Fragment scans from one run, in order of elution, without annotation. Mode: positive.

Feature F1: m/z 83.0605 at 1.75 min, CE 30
56.0499:22  83.0605:1000

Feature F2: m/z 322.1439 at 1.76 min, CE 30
198.7987:796  198.8178:1000  277.0852:927

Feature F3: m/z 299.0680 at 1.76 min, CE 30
69.7955:35  137.7643:33  174.0530:571  198.2669:35  198.2852:144  214.5656:33  254.0097:1000

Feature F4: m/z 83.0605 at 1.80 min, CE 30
56.0499:19  83.0605:1000

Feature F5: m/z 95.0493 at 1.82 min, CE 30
67.0542:550  95.0495:1000

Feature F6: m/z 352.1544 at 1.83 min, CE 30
60.7388:734  72.9107:934  122.7171:922  165.7390:1000  201.8342:917  203.6980:806  232.3530:881

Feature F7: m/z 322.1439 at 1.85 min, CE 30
50.3040:698  77.7628:662  80.9045:586  90.2636:697  109.8434:601  119.5217:607  130.3487:680  144.6161:702  160.8965:684  177.6332:747  200.3938:1000

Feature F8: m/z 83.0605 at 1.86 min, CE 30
56.0498:23  83.0605:1000

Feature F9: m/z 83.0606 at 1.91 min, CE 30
56.0499:18  83.0606:1000

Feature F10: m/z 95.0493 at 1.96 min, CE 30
67.0545:364  95.0493:1000

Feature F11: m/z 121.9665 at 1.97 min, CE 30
79.0544:1000  81.0703:652  107.0734:463

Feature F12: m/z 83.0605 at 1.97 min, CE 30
56.0499:22  83.0605:1000

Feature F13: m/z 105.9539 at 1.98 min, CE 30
64.9275:1000

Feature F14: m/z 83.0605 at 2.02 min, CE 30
56.0499:16  83.0605:1000

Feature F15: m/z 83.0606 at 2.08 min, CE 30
56.0499:21  83.0605:1000

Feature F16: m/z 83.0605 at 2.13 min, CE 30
56.0499:20  83.0605:1000

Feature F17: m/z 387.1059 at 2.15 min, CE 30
50.7540:19  72.3140:23  186.1995:23  310.9955:21  387.1060:1000

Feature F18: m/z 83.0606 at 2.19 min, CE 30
56.0498:19  83.0606:1000

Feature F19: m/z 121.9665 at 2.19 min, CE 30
79.0544:1000  81.0701:526  107.0733:448

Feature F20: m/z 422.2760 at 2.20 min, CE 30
50.9708:545  80.3045:511  88.7264:505  89.6875:648  94.9859:564  165.7405:585  200.6700:1000  200.9997:543  209.4149:537

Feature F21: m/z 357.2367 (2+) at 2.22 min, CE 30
73.0289:163  85.9136:113  89.0599:1000  133.0863:525  134.6464:130  177.1131:167  218.8612:111  259.6672:130  284.0869:118  288.6720:120  382.3841:112  572.9510:141

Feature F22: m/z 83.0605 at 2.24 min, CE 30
56.0499:22  83.0605:1000

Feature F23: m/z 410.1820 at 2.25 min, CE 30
62.0296:592  304.1857:1000  346.0554:624  398.0562:748

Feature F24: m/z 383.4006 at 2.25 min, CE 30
59.0448:965  61.8998:971  129.9857:1000

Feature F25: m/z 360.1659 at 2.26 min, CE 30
57.6428:680  70.6413:771  77.8498:1000  107.1577:763  198.4512:846  215.2149:777  233.4881:824

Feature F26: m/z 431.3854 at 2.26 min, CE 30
56.9263:504  67.0547:616  81.0700:1000  95.0858:682  108.0160:469  163.1480:646

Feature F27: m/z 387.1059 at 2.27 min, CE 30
93.9299:22  171.1161:22  181.0502:32  387.1057:1000

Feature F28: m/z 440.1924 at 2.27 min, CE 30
97.9251:616  137.8584:616  152.1877:668  201.1625:1000  274.9349:562

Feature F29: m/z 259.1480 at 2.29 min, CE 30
57.9637:611  58.1109:707  64.6317:680  201.5292:997  201.5492:1000  230.0400:739

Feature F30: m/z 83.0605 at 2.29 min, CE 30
56.0499:23  83.0605:1000

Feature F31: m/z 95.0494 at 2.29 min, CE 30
67.0543:523  95.0494:1000

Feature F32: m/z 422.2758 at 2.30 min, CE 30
66.7934:409  179.1430:1000  197.1539:626  422.2766:543

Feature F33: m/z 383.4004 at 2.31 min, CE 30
145.0973:471  200.1611:562  200.1797:1000  234.7795:565  305.9989:680

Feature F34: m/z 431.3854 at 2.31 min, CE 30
74.8839:530  81.0700:833  82.9685:540  83.0856:661  95.0857:823  120.1259:563  228.1956:1000

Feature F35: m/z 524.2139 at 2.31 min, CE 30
55.0399:539  220.8465:519  236.8683:487  304.1750:1000  353.0880:543  358.8678:581  386.7398:605

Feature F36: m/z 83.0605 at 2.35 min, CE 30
56.0498:19  83.0605:1000

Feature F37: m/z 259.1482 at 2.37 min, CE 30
68.1339:762  82.4975:879  103.4697:919  116.6253:1000  128.3395:953  198.5733:986

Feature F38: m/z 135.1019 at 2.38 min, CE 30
73.0648:1000

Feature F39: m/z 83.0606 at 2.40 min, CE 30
56.0499:19  83.0605:1000

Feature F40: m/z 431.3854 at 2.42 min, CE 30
81.0698:763  95.0856:632  109.1015:379  139.9576:391  173.1312:390  197.1623:1000  197.1838:742  228.1967:329  234.9576:308  242.1416:305  304.1607:422  378.8343:386

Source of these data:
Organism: Homo sapiens
MS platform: Thermo Q Exactive Plus Orbitrap
Sample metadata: material: jejunum lumen supernatant; time: time point 6; method: HILIC, positive mode; factor: Time point 6
Study: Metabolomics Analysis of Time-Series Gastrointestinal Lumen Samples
